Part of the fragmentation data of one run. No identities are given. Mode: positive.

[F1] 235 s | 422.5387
131.002 (100), 149.011 (99), 167.022 (21), 223.001 (20)

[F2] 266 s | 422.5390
131.002 (100), 149.013 (82), 167.021 (42), 393.967 (23)

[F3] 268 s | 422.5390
131.002 (80), 149.013 (100), 167.024 (71), 297.487 (44), 376.515 (49)

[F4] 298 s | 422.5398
131.001 (100), 134.999 (28), 149.013 (47), 307.493 (35), 318.492 (38), 376.520 (32)

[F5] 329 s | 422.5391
131.003 (70), 149.013 (100), 297.486 (24), 337.486 (20)

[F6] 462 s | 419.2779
131.002 (14), 149.013 (9), 293.140 (6), 357.227 (5), 419.278 (100)

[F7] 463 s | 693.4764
184.075 (4), 693.476 (100)

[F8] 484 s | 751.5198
184.073 (20), 283.022 (3), 751.517 (100)

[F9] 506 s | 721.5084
184.076 (3), 721.507 (100)

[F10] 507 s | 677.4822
184.073 (8), 677.482 (100)

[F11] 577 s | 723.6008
184.073 (3), 723.603 (100)

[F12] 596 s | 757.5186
184.074 (100), 757.517 (15)

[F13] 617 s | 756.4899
184.073 (100), 756.494 (30)

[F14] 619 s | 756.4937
184.074 (100), 756.492 (24)

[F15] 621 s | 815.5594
184.074 (100), 185.075 (7), 815.559 (29)

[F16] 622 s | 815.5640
184.074 (100), 185.074 (7), 815.558 (29)

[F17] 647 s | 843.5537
184.075 (8), 200.121 (3), 337.099 (5), 417.236 (4), 475.292 (3), 591.375 (4), 649.402 (4), 707.450 (3), 820.559 (4), 821.043 (4), 843.554 (100)

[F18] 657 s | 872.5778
99.083 (2), 190.903 (5), 417.241 (2), 475.289 (4), 533.337 (3), 591.369 (5), 649.409 (2), 707.448 (3), 765.502 (3), 766.498 (2), 869.734 (2), 870.596 (4), 870.723 (2), 872.574 (100)

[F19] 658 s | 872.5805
190.902 (11), 203.046 (2), 417.251 (3), 475.293 (3), 533.330 (3), 649.420 (3), 765.498 (3), 823.561 (3), 824.563 (3), 849.572 (3), 869.733 (3), 870.599 (3), 872.575 (100)

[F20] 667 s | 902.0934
157.125 (2), 190.902 (2), 337.108 (3), 359.205 (3), 475.290 (3), 533.332 (4), 591.375 (5), 649.414 (5), 650.421 (2), 707.459 (3), 898.757 (3), 899.123 (5), 899.635 (3), 902.098 (100)

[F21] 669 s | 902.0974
190.905 (4), 417.245 (3), 475.290 (5), 533.331 (4), 591.370 (3), 592.375 (3), 649.414 (5), 707.464 (3), 765.495 (5), 882.592 (3), 899.621 (6), 902.098 (100)

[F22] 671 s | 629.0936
190.895 (6), 337.104 (4), 438.273 (4), 458.303 (5), 496.314 (4), 629.094 (100)

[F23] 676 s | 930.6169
87.045 (4), 157.119 (4), 417.251 (4), 533.321 (3), 591.371 (5), 649.415 (3), 707.464 (8), 823.536 (3), 881.578 (4), 928.154 (3), 928.643 (4), 930.616 (100)

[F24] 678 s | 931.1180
87.045 (4), 157.123 (2), 190.904 (3), 417.246 (3), 475.298 (4), 533.335 (3), 591.377 (3), 707.456 (4), 765.490 (3), 824.535 (3), 881.580 (2), 908.117 (3), 928.647 (4), 931.118 (100)

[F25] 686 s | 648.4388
135.004 (5), 337.108 (14), 389.247 (4), 409.272 (3), 438.290 (4), 447.296 (5), 621.418 (7), 632.082 (3), 648.441 (100)

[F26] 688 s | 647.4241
87.048 (8), 337.105 (11), 389.248 (7), 409.271 (6), 447.297 (9), 467.317 (6), 481.302 (5), 563.386 (7), 591.368 (5), 621.420 (7), 632.073 (5), 647.424 (100)

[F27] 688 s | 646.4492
186.121 (62), 313.199 (60), 337.109 (100), 371.242 (63), 417.242 (59), 438.282 (70), 481.305 (72), 621.433 (66), 632.087 (91), 632.421 (72)

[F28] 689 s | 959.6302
99.081 (5), 106.965 (3), 417.249 (3), 475.284 (3), 533.328 (4), 534.332 (3), 592.382 (3), 649.415 (3), 707.456 (3), 765.491 (6), 881.586 (4), 957.165 (3), 957.658 (5), 959.638 (100)

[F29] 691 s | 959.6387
115.074 (5), 475.291 (4), 649.417 (5), 707.456 (7), 881.583 (3), 957.148 (4), 959.638 (100)

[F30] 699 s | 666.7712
447.294 (5), 651.432 (6), 651.775 (5), 666.770 (100)

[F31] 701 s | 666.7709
132.989 (3), 200.123 (3), 394.243 (4), 417.245 (5), 418.248 (3), 475.284 (4), 481.811 (3), 533.340 (5), 621.415 (3), 651.431 (6), 651.765 (4), 652.094 (3), 666.771 (100)

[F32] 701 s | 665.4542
135.000 (51), 175.135 (57), 322.200 (45), 409.275 (45), 417.257 (67), 423.266 (100), 481.306 (73), 591.379 (56), 621.417 (47), 649.403 (55), 651.436 (68), 651.763 (47), 652.113 (71), 663.454 (65)

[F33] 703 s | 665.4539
135.003 (65), 158.963 (83), 175.132 (57), 380.246 (61), 417.250 (58), 447.298 (61), 475.287 (62), 481.308 (100), 505.346 (69), 510.316 (58), 591.368 (52), 651.434 (65), 651.766 (90), 652.108 (54)

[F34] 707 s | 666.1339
439.198 (25), 452.285 (19), 495.271 (100), 496.268 (47), 539.326 (18), 551.332 (61), 552.335 (51), 607.395 (45), 608.392 (20), 621.421 (24), 651.433 (20), 652.103 (17), 663.452 (35)

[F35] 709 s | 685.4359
609.396 (1), 685.436 (100)

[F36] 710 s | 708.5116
135.004 (8), 439.207 (7), 495.270 (49), 496.267 (21), 551.327 (75), 552.332 (30), 607.393 (100), 608.398 (38), 609.397 (10), 663.455 (78), 664.456 (38), 665.453 (6), 705.801 (7), 708.510 (6)

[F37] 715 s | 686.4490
135.003 (6), 200.121 (3), 207.027 (4), 365.220 (3), 394.249 (3), 417.245 (3), 475.285 (5), 481.311 (4), 510.828 (3), 649.422 (3), 670.785 (5), 671.120 (8), 683.434 (3), 686.451 (100)

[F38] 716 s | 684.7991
99.085 (40), 359.179 (39), 394.250 (66), 418.246 (37), 423.264 (52), 423.765 (45), 452.287 (46), 475.297 (53), 481.315 (52), 510.326 (44), 533.331 (52), 591.375 (52), 670.785 (44), 671.119 (100)

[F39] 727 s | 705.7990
132.988 (8), 177.114 (5), 394.743 (5), 423.767 (5), 481.303 (6), 591.357 (6), 687.475 (5), 690.115 (8), 690.453 (7), 705.798 (100)

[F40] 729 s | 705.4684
135.003 (10), 203.053 (4), 337.113 (5), 394.240 (5), 417.247 (4), 423.266 (9), 452.788 (5), 475.292 (7), 533.330 (4), 687.135 (5), 705.463 (100)

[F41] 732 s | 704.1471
115.077 (46), 135.006 (57), 200.123 (52), 365.226 (53), 394.248 (46), 417.250 (55), 475.295 (44), 533.342 (41), 591.375 (49), 649.414 (38), 690.457 (100), 690.797 (48), 691.142 (51)

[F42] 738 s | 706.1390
135.003 (9), 203.053 (6), 706.146 (100)

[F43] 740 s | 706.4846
409.274 (5), 706.482 (100)

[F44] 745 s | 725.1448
475.288 (5), 685.432 (12), 707.449 (5), 709.476 (6), 710.149 (5), 725.145 (100)

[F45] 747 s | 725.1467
135.002 (6), 200.120 (5), 394.739 (4), 423.265 (8), 481.311 (4), 510.326 (4), 533.329 (6), 539.351 (7), 685.440 (8), 709.473 (6), 709.813 (7), 725.147 (100)

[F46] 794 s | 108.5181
57.937 (84), 88.008 (50), 97.010 (100), 99.950 (86), 101.950 (25), 106.014 (65)

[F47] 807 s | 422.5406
131.000 (100), 149.014 (78), 164.984 (18), 167.024 (38), 245.937 (21), 254.924 (20)

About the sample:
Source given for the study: food metagenome
Instrument: maXis
Preparation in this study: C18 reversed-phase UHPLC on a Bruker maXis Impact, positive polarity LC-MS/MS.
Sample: method: maXis Impact C18 RP-UHPLC positive mode; setting: food; material: beef (fat mid region of END CUT 2)
Title: GFOP CMI workshop test data
